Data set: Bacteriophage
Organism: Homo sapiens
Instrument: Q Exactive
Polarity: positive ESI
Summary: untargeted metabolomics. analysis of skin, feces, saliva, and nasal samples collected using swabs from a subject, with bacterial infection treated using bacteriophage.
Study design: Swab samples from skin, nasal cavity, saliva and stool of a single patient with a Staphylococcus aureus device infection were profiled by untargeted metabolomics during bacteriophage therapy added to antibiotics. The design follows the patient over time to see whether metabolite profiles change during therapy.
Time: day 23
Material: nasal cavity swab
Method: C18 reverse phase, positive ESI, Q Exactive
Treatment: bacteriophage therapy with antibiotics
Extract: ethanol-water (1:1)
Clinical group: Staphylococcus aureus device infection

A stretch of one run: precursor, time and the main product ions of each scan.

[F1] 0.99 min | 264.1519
peak(57.9484, 57)
peak(58.6691, 56)
peak(63.5072, 57)
peak(98.6748, 66)
peak(105.3323, 67)
peak(205.8476, 76)
peak(247.0957, 100)

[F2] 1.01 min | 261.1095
peak(67.9966, 7)
peak(82.0902, 7)
peak(84.0448, 11)
peak(86.0966, 23)
peak(114.0648, 8)
peak(132.1026, 10)
peak(161.0191, 8)
peak(261.1090, 100)

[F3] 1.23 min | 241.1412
peak(61.0582, 4)
peak(181.0859, 5)
peak(223.0947, 15)
peak(230.0720, 4)
peak(241.1411, 100)

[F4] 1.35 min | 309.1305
peak(89.0190, 6)
peak(147.8312, 7)
peak(309.1306, 100)

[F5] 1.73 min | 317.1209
peak(69.9955, 6)
peak(69.9995, 6)
peak(87.0443, 8)
peak(102.0914, 11)
peak(170.0571, 13)
peak(179.1123, 6)
peak(185.0814, 9)
peak(190.8530, 7)
peak(197.0809, 8)
peak(248.2737, 9)
peak(263.0930, 17)
peak(317.1208, 100)

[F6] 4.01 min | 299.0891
peak(66.9670, 6)
peak(79.8979, 6)
peak(81.0699, 12)
peak(95.0854, 7)
peak(105.0336, 11)
peak(105.0697, 7)
peak(119.0859, 9)
peak(119.9932, 6)
peak(133.1017, 12)
peak(151.1114, 7)
peak(213.9900, 6)
peak(223.8391, 7)
peak(271.9721, 6)
peak(299.0893, 100)

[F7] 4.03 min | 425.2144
peak(71.0495, 7)
peak(73.0286, 4)
peak(79.9982, 3)
peak(81.0698, 6)
peak(83.0615, 3)
peak(85.0649, 4)
peak(89.0598, 11)
peak(93.0698, 7)
peak(95.0855, 6)
peak(99.0438, 4)
peak(119.9691, 4)
peak(121.0648, 12)
peak(133.1013, 6)
peak(149.0600, 4)
peak(425.2110, 100)

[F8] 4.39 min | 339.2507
peak(57.0704, 5)
peak(69.0703, 6)
peak(85.0644, 4)
peak(93.0699, 6)
peak(95.0856, 8)
peak(123.1161, 4)
peak(125.0958, 6)
peak(136.9993, 10)
peak(137.1502, 3)
peak(149.0950, 5)
peak(151.1116, 4)
peak(163.0524, 5)
peak(181.0624, 13)
peak(235.1702, 4)
peak(275.2005, 4)
peak(293.2116, 5)
peak(316.3306, 4)
peak(321.2047, 7)
peak(335.7519, 4)
peak(339.2506, 100)

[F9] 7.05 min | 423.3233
peak(57.0704, 4)
peak(69.0700, 4)
peak(81.0701, 5)
peak(95.0855, 10)
peak(97.1014, 3)
peak(107.0852, 6)
peak(109.1012, 10)
peak(119.0859, 5)
peak(121.1011, 6)
peak(123.1171, 3)
peak(135.1167, 4)
peak(147.1169, 4)
peak(149.1325, 8)
peak(152.9945, 4)
peak(163.1119, 3)
peak(163.1489, 3)
peak(180.9890, 11)
peak(189.1631, 5)
peak(217.1593, 3)
peak(281.2309, 4)
peak(383.2729, 3)
peak(423.3174, 100)

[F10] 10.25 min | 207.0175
peak(115.9640, 100)
peak(116.9718, 5)
peak(133.9746, 44)
peak(156.9906, 6)
peak(165.9909, 8)
peak(184.0015, 15)
